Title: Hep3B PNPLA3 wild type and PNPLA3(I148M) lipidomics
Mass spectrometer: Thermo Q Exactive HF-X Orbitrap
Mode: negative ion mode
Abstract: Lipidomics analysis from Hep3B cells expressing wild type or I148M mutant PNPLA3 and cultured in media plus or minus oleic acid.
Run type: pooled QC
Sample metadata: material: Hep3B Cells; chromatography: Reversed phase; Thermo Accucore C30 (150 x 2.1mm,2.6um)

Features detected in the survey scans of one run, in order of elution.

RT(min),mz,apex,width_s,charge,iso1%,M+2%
9.14,703.5905,5.4e4,16,-,-,-
9.14,820.5664,4.7e4,8,-,-,-
9.16,790.4854,2.8e5,13,-,-,-
9.16,852.4559,5.3e4,15,-,-,-
9.16,815.5439,4.6e4,10,-,-,-
9.16,215.1285,4.5e4,28,-,-,-
9.16,401.0826,4.1e4,28,-,-,-
9.17,662.4767,3.1e5,13,1,36,-
9.17,701.5842,3.0e5,41,-,-,-
9.17,681.6154,1.0e5,11,1,36,-
9.17,792.5399,6.9e4,20,1,58,-
9.17,1446.1030,4.8e4,8,-,-,-
9.17,212.8813,4.6e4,31,-,-,-
9.17,745.9178,4.4e4,5,-,-,-
9.19,943.4964,8.3e4,11,1,42,-
9.19,875.5083,7.9e4,11,1,49,-
9.19,791.6132,5.8e4,12,-,-,-
9.19,859.5306,5.0e4,9,-,-,-
9.19,863.5050,5.0e4,13,-,-,-
9.19,920.4430,4.4e4,8,-,-,-
9.19,739.6517,4.2e4,11,-,-,-
9.20,802.4647,1.2e5,6,-,-,-
9.20,794.5552,8.2e4,9,-,-,-
9.20,271.2281,5.0e4,18,-,-,-
9.20,256.9548,4.7e4,6,-,-,-
9.20,1011.4847,4.7e4,8,1,83,-
9.22,716.5322,1.1e5,7,1,40,-
9.22,784.5200,6.3e4,14,-,-,-
9.22,794.5027,5.0e4,9,-,-,-
9.22,839.6188,4.1e4,15,-,-,-
9.22,718.4675,4.1e4,13,-,-,-
9.23,814.5415,2.3e5,11,-,-,-
9.23,750.6054,1.1e5,19,-,-,-
9.23,868.5706,7.4e4,15,-,-,-
9.25,898.5606,2.9e5,11,1,60,26
9.25,657.4983,1.2e5,7,-,-,-
9.25,634.4457,1.1e5,10,1,49,-
9.25,858.4731,9.1e4,16,-,-,-
9.25,844.5699,6.1e4,11,-,-,-
9.25,226.9655,5.3e4,33,-,-,-
9.25,269.2122,4.9e4,34,-,-,-
9.26,302.8305,4.1e4,20,-,-,-
9.28,810.5313,3.7e5,12,1,58,-
9.28,559.4007,6.5e4,5,-,-,-
9.28,926.4612,6.0e4,15,-,-,-
9.28,203.0596,4.9e4,10,-,-,-
9.29,1054.6529,2.4e5,8,1,61,23
9.31,916.5325,8.1e4,20,-,-,-
9.31,889.5216,5.5e4,7,-,-,-
9.31,775.6174,5.1e4,26,-,-,-
9.32,678.4712,6.2e4,14,-,-,-
9.32,326.1876,5.0e4,38,-,-,-
9.34,1287.7419,8.9e4,5,1,53,-
9.34,730.4663,4.5e4,7,-,-,-
9.35,831.5034,8.8e4,5,1,47,-
9.35,788.5246,7.5e4,5,-,-,-
9.35,839.5056,7.5e4,15,-,-,-
9.35,890.4507,5.3e4,5,-,-,-
9.35,738.4837,4.9e4,7,-,-,-
9.37,940.5669,2.7e5,6,1,54,18
9.37,828.4801,2.2e5,6,1,53,-
9.37,949.5071,1.9e5,5,1,57,26
9.37,805.5239,1.4e5,6,-,-,-
9.37,1017.4945,7.0e4,7,-,-,-
9.37,1086.6801,5.7e4,7,-,-,-
9.37,1085.4853,4.3e4,14,-,-,-
9.38,952.4756,7.9e4,17,-,-,-
9.38,918.5456,5.7e4,14,-,-,-
9.38,917.5361,5.3e4,18,-,-,-
9.40,690.4997,7.3e4,16,-,-,-
9.40,748.6158,4.5e4,17,-,-,-
9.41,751.5234,2.5e5,22,-,-,-
9.41,748.4342,7.3e4,8,-,-,-
9.41,1014.4462,4.3e4,16,-,-,-
9.43,742.5483,2.5e5,10,1,47,14
9.43,924.5763,8.3e4,13,-,-,-
9.44,836.5458,3.3e5,14,1,44,-
9.44,688.4913,3.2e5,24,1,47,-
9.44,754.5035,1.3e5,8,1,34,-
9.44,765.5043,4.5e4,14,-,-,-
9.46,816.5014,3.8e5,20,1,51,-
9.46,813.5390,8.1e4,8,-,-,-
9.46,752.5264,5.6e4,16,-,-,-
9.46,285.2071,4.3e4,16,-,-,-
9.46,953.4806,4.2e4,15,-,-,-
9.46,304.9139,4.0e4,12,-,-,-
9.47,884.4883,1.2e5,22,1,56,-
9.47,771.5677,1.1e5,13,1,42,-
9.47,975.5221,7.9e4,7,1,60,-
9.47,878.4716,6.2e4,22,-,-,-
9.47,934.5052,5.6e4,11,-,-,-
9.47,946.4591,5.0e4,21,-,-,-
9.49,244.9852,1.4e5,213,-,-,-
9.49,866.5169,1.1e5,12,-,-,-
9.49,369.3373,7.5e4,6,-,-,-
9.49,356.1439,4.1e4,8,-,-,-
9.50,680.4665,1.5e5,7,1,44,-
9.50,756.4827,6.7e4,8,-,-,-
9.52,608.4507,8.2e4,5,-,-,-
9.53,706.4666,1.2e5,11,-,-,-
9.53,835.5380,8.3e4,6,-,-,-
9.53,874.4833,6.5e4,6,1,58,-
9.53,867.5201,6.3e4,15,1,57,-
9.53,813.5473,5.6e4,11,-,-,-
9.53,818.5081,5.3e4,21,-,-,-
9.53,964.4545,4.9e4,6,-,-,-
9.53,818.5550,4.4e4,12,-,-,-
9.53,215.0921,4.3e4,23,-,-,-
9.55,804.5312,2.5e5,5,1,44,-
9.55,721.5508,2.4e5,13,1,52,-
9.55,828.4797,2.0e5,9,1,54,-
9.55,896.4662,8.6e4,8,1,72,-
9.55,847.5476,5.2e4,16,-,-,-
9.55,653.4601,4.4e4,10,-,-,-
9.55,958.4373,4.3e4,13,-,-,-
9.55,1479.0459,4.1e4,7,-,-,-
9.55,256.9550,3.9e4,13,-,-,-
9.56,783.5865,4.7e4,14,-,-,-
9.56,297.2434,4.6e4,9,-,-,-
9.58,733.5034,2.3e5,8,1,49,-
9.58,869.5188,1.3e5,5,-,-,-
9.58,707.4703,8.6e4,7,-,-,-
9.58,778.4645,6.4e4,9,-,-,-
9.58,890.4502,6.1e4,10,-,-,-
9.58,786.5307,6.0e4,26,-,-,-
9.58,236.9297,4.9e4,5,-,-,-
9.61,960.5204,5.3e4,5,-,-,-
9.62,978.4920,6.2e4,12,-,-,-
9.62,895.5362,4.3e4,6,-,-,-
9.62,744.5198,3.9e4,8,-,-,-
9.64,910.5044,1.4e5,11,1,48,-
9.64,652.4560,1.1e5,14,-,-,-
9.64,241.0563,7.6e4,6,-,-,-
9.64,941.2057,5.5e4,6,-,-,-
9.64,250.9645,4.1e4,28,-,-,-
9.65,874.5608,3.7e5,14,1,49,23
9.65,297.0470,1.8e5,6,-,-,-
9.65,854.4955,1.6e5,6,1,42,-
9.65,968.2238,1.2e5,4,-,-,-
9.65,224.0273,1.1e5,6,-,-,-
9.65,970.2246,8.1e4,5,-,-,-
9.65,240.0588,7.6e4,6,-,-,-
9.65,904.4874,6.1e4,9,-,-,-
9.68,893.5356,8.3e4,15,-,-,-
9.68,269.2121,5.8e4,15,-,-,-
9.68,901.5063,5.4e4,7,-,-,-
9.70,793.5033,2.8e5,6,1,42,-
9.70,715.5116,1.5e5,10,1,25,-
9.70,780.5193,1.2e5,14,1,60,-
9.70,1339.7345,1.2e5,8,-,-,-
9.70,1061.4803,7.9e4,5,-,-,-
9.70,574.4196,6.4e4,4,-,-,-
9.70,302.8275,6.0e4,9,-,-,-
9.71,1084.6632,3.2e5,10,1,71,24
9.71,993.4931,1.6e5,6,1,68,-
9.71,1587.0473,8.4e4,8,1,78,-
9.71,1717.0465,8.1e4,4,-,-,-
9.71,239.1285,5.7e4,16,-,-,-
9.71,850.2458,5.5e4,4,-,-,-
9.71,495.4783,5.0e4,6,-,-,-
9.71,499.4352,4.3e4,9,-,-,-
9.73,214.3797,5.6e4,4,-,-,-
9.73,297.2436,5.4e4,4,-,-,-
9.74,804.4798,3.0e5,5,1,40,-
9.74,573.4159,1.5e5,9,-,-,-
9.74,987.4763,1.1e5,5,-,-,-
9.74,1225.7417,1.1e5,12,1,69,-
9.74,765.5760,1.0e5,10,-,-,-
9.74,743.1396,9.4e4,7,-,-,-
9.74,872.4672,9.1e4,7,-,-,-
9.74,794.5566,9.0e4,14,-,-,-
9.74,732.5208,5.8e4,7,-,-,-
9.74,295.2275,5.5e4,6,-,-,-
9.74,271.2279,5.4e4,31,-,-,-
9.76,294.1792,9.9e4,16,-,-,-
9.76,1743.0585,9.4e4,3,-,-,-
9.77,1621.0317,7.9e4,4,1,88,-
9.79,727.5997,1.2e5,16,-,-,-
9.80,900.5769,2.1e5,19,1,47,-
9.80,203.0596,7.0e4,10,-,-,-
9.80,751.5233,5.9e4,18,-,-,-
9.82,1019.5083,3.7e5,8,1,53,21
9.82,214.5068,1.8e5,20,-,-,-
9.82,764.5229,1.8e5,11,1,51,-
9.82,1572.0855,1.3e5,6,1,79,-
9.82,1613.0621,1.3e5,7,1,94,-
9.82,1081.4778,1.0e5,11,1,58,-
9.82,1155.4816,6.1e4,6,-,-,-
9.82,302.8315,5.9e4,15,-,-,-
9.83,835.5250,3.4e5,12,-,-,-
9.83,819.5185,3.1e5,11,1,67,-
9.83,1768.0739,2.8e5,5,1,101,61
9.83,1013.4923,2.4e5,7,1,46,-
9.83,884.6397,1.6e5,4,-,-,-
9.83,214.1346,1.6e5,135,-,-,-
9.83,875.9305,1.4e5,6,-,-,-
9.83,883.0579,1.4e5,8,-,-,-
9.83,891.2383,1.4e5,8,-,-,-
9.83,846.5297,1.0e5,14,-,-,-
9.83,892.2559,9.5e4,4,-,-,-
9.83,1149.4641,8.5e4,10,-,-,-
9.83,1790.0583,7.5e4,4,-,-,-
9.83,221.1402,7.0e4,5,-,-,-
9.83,221.1347,6.9e4,6,-,-,-
9.83,212.8816,6.8e4,8,-,-,-
9.83,232.9312,5.8e4,9,-,-,-
9.83,728.6037,5.6e4,21,-,-,-
9.83,297.1622,5.4e4,10,-,-,-
9.83,227.0922,5.3e4,28,-,-,-
9.85,299.9189,1.9e5,24,-,-,-
9.85,884.4361,1.6e5,7,-,-,-
9.85,860.5906,1.1e5,9,-,-,-
9.85,219.8782,9.5e4,6,-,-,-
9.85,901.5055,7.1e4,10,-,-,-
9.85,220.8894,6.9e4,7,-,-,-
9.85,967.4964,6.9e4,6,1,87,-
9.85,833.4724,6.9e4,12,-,-,-
9.85,220.8834,6.8e4,9,-,-,-
9.85,884.0401,6.7e4,9,-,-,-
9.85,876.9153,6.3e4,4,-,-,-
9.85,326.1876,5.1e4,9,-,-,-
9.86,1087.4951,1.8e5,9,1,54,-
9.86,742.6317,1.7e5,11,1,49,-
9.86,839.6183,7.3e4,16,-,-,-
9.86,935.5488,5.2e4,5,-,-,-
9.88,922.6114,1.1e5,12,1,76,-
9.88,242.9945,5.7e4,6,-,-,-
9.89,836.5447,3.7e5,15,-,-,-
9.89,735.4917,8.6e4,13,-,-,-
9.89,756.5176,6.1e4,6,-,-,-
9.89,311.2228,5.1e4,9,-,-,-
9.89,228.9054,4.8e4,11,-,-,-
9.91,754.4644,1.4e5,11,1,43,-
9.91,872.4678,1.0e5,8,1,57,-
9.91,664.4775,1.0e5,10,-,-,-
9.91,787.4746,7.8e4,15,-,-,-
9.91,822.4520,6.4e4,9,-,-,-
9.91,236.9298,5.1e4,7,-,-,-
9.91,816.5023,5.0e4,12,-,-,-
9.91,940.4557,4.2e4,5,-,-,-
9.92,718.4825,3.0e5,6,-,-,-
9.92,804.4782,2.1e5,8,1,55,-
9.92,850.4868,9.8e4,7,1,52,-
9.92,866.4512,6.9e4,5,-,-,-
9.92,816.4350,4.8e4,5,-,-,-
9.92,977.5375,4.5e4,5,-,-,-
9.92,595.3253,4.4e4,8,-,-,-
9.94,232.9863,6.3e4,8,-,-,-
9.95,837.5487,1.8e5,14,-,-,-
9.95,740.5239,1.0e5,20,-,-,-
9.97,763.5617,2.2e5,7,1,49,-
9.97,1297.7637,7.3e4,10,-,-,-
9.97,384.9352,5.6e4,8,-,-,-
9.97,788.5140,5.6e4,5,-,-,-
9.98,780.4802,1.1e5,17,1,63,-
9.98,676.4924,9.0e4,13,-,-,-
9.98,300.0963,8.9e4,43,-,-,-
9.98,927.5225,5.2e4,6,-,-,-
10.00,868.5323,1.2e5,21,-,-,-
10.00,898.4828,1.0e5,7,1,53,-
10.01,966.4705,5.5e4,5,-,-,-
10.01,936.5206,4.5e4,4,-,-,-
10.03,830.4951,2.1e5,8,-,-,-
10.03,748.5712,8.2e4,13,-,-,-
10.03,529.3899,7.9e4,7,-,-,-
10.03,876.5015,7.8e4,14,-,-,-
10.03,892.4664,5.5e4,5,-,-,-
10.04,862.5606,2.7e5,14,1,55,-
10.04,730.5478,1.9e5,9,1,41,-
10.04,803.5536,1.2e5,21,-,-,-
10.04,1109.6948,7.2e4,12,1,94,-
10.04,619.4663,6.6e4,15,-,-,-
10.04,1298.7663,5.7e4,11,-,-,-
10.04,732.5207,5.0e4,4,-,-,-
10.04,877.5757,4.5e4,9,-,-,-
10.06,759.5621,2.8e5,11,1,50,-
10.06,785.5364,1.5e5,7,-,-,-
10.06,926.5915,9.3e4,15,-,-,-
10.06,962.5262,5.2e4,9,-,-,-
10.06,264.9342,4.6e4,14,-,-,-
10.07,824.6365,2.0e5,16,1,56,-
10.07,817.6876,1.1e5,13,-,-,-
10.07,845.5191,1.1e5,6,-,-,-
10.07,1028.5076,1.1e5,8,1,60,-
10.07,1588.0564,6.4e4,4,1,92,-
10.07,1580.0884,6.0e4,4,-,-,-
10.07,908.5069,5.5e4,6,-,-,-
10.07,1090.4777,4.7e4,9,-,-,-
10.07,815.5193,4.3e4,6,-,-,-
10.09,1604.0903,2.2e5,8,1,99,51
10.09,938.5256,7.4e4,10,-,-,-
10.09,1555.0784,5.0e4,4,-,-,-
10.09,230.9858,4.0e4,17,-,-,-
10.10,824.9794,1.2e5,6,1,43,-
10.10,1022.4905,1.0e5,9,1,58,-
10.10,206.1415,7.0e4,12,-,-,-
10.10,206.1359,6.8e4,14,-,-,-
10.10,329.2333,4.6e4,8,-,-,-
10.10,440.4190,4.2e4,13,-,-,-
10.12,1022.6613,3.6e5,9,1,58,23
10.12,835.5319,3.2e5,12,-,-,-
10.12,960.5200,2.7e5,13,1,53,-
10.12,954.5030,1.4e5,10,1,59,-
10.12,841.5347,1.0e5,12,-,-,-
10.12,1848.2125,7.8e4,7,1,148,-
10.12,383.3530,6.3e4,33,-,-,-
10.13,1136.6559,2.7e5,9,1,51,32
10.13,814.5168,7.5e4,12,-,-,-
10.13,724.4937,5.7e4,13,-,-,-
10.15,269.2123,4.9e4,17,-,-,-
10.16,761.5057,6.3e4,13,-,-,-
10.16,297.2432,4.7e4,23,-,-,-
10.18,895.5344,2.7e5,6,1,59,-
10.18,1630.1060,9.5e4,8,1,81,-
10.18,986.5349,7.9e4,9,-,-,-
10.18,312.1720,5.4e4,26,-,-,-
10.18,215.1285,5.2e4,17,-,-,-
10.19,871.5343,2.6e5,9,1,50,-
10.19,216.8792,5.6e4,6,-,-,-
10.22,872.4684,2.3e5,7,1,49,-
10.22,1516.0373,1.9e5,6,1,88,68
10.22,866.4493,1.6e5,8,1,55,-
10.22,838.5404,1.0e5,4,-,-,-
10.22,736.8712,1.0e5,6,-,-,-
10.22,551.4796,9.5e4,22,-,-,-
10.22,934.4382,9.5e4,4,-,-,-
10.22,940.4542,9.3e4,9,-,-,-
10.22,344.9791,8.7e4,42,-,-,-
10.22,285.2071,5.2e4,6,-,-,-
10.24,918.5488,3.3e5,13,1,54,-
10.24,1473.9882,1.3e5,5,1,122,-
10.24,730.6990,1.0e5,7,-,-,-
10.24,207.0882,7.1e4,27,-,-,-
10.24,295.2277,5.4e4,27,-,-,-
10.25,1542.0515,1.8e5,11,1,94,-
10.25,742.3530,1.0e5,5,-,-,-
10.25,878.5782,6.1e4,15,-,-,-
10.26,674.4770,2.5e5,10,-,-,-
10.28,1500.0059,1.7e5,6,1,75,53
10.28,815.5073,1.5e5,13,1,78,-
10.28,791.5452,1.3e5,12,-,-,-
10.28,1568.0717,9.6e4,9,1,98,-
10.28,715.6121,7.2e4,47,-,-,-
10.30,702.5063,1.0e5,26,-,-,-
10.30,850.6031,6.8e4,5,-,-,-
10.31,892.4665,1.6e5,10,1,77,-
10.31,675.4798,1.4e5,11,-,-,-
10.31,756.4076,1.3e5,8,-,-,-
10.31,694.4820,1.2e5,5,-,-,-
10.31,1511.0329,1.1e5,5,-,-,-
10.31,762.9060,1.0e5,6,-,-,-
10.31,831.6472,8.9e4,26,-,-,-
10.31,927.5224,8.5e4,4,-,-,-
10.31,1493.0413,6.4e4,11,-,-,-
10.31,283.1916,4.8e4,8,-,-,-
10.32,898.4822,3.1e5,8,1,45,-
10.32,750.5281,2.4e5,14,-,-,-
10.32,763.6007,2.2e5,20,1,36,-
10.32,762.8877,1.2e5,8,-,-,-
10.32,708.5183,1.1e5,16,-,-,-
10.32,762.1102,1.1e5,8,-,-,-
10.32,1544.0620,1.1e5,7,-,-,-
10.32,239.0923,6.0e4,17,-,-,-
10.34,1526.0223,2.3e5,5,1,105,-
10.34,768.6828,1.2e5,9,-,-,-
10.34,876.4961,1.1e5,9,-,-,-
10.34,966.4702,1.0e5,4,-,-,-
10.34,302.8282,7.6e4,28,-,-,-
10.34,846.4707,6.7e4,7,-,-,-
10.35,1094.6844,1.9e5,11,-,-,-
10.35,571.4695,1.7e5,6,-,-,-
10.35,1537.0458,1.7e5,6,1,86,-
10.35,960.4549,1.1e5,8,-,-,-
10.37,727.6009,1.7e5,17,-,-,-
10.37,397.3685,1.4e5,37,-,-,-
10.37,846.5309,1.3e5,9,-,-,-
10.37,714.5523,9.2e4,8,-,-,-
10.37,707.6305,6.4e4,12,-,-,-
10.38,951.5230,1.3e5,7,1,53,-
10.40,815.6520,2.2e5,15,1,69,-
10.40,732.6252,2.1e5,16,-,-,-
10.40,508.4734,1.8e5,7,-,-,-
10.40,1095.6885,1.5e5,8,1,43,-
10.40,467.4468,1.2e5,29,-,-,-
10.40,744.5964,9.7e4,23,-,-,-
10.40,715.6121,8.0e4,9,-,-,-
10.40,280.9830,6.6e4,12,-,-,-
10.41,735.5819,1.9e5,25,-,-,-
10.41,214.5087,1.4e5,8,-,-,-
10.41,544.4499,1.2e5,7,-,-,-
10.41,860.6089,1.2e5,8,-,-,-
10.41,796.5911,1.1e5,17,-,-,-
10.41,221.1544,9.4e4,16,-,-,-
10.41,911.5580,9.2e4,9,-,-,-
10.41,242.1760,7.9e4,8,-,-,-
10.41,1553.0788,5.8e4,12,-,-,-
10.43,760.5574,2.7e5,8,1,51,-
10.43,953.5365,2.1e5,8,1,35,-
10.43,903.4922,1.7e5,14,-,-,-
10.43,823.6233,1.1e5,19,1,67,-
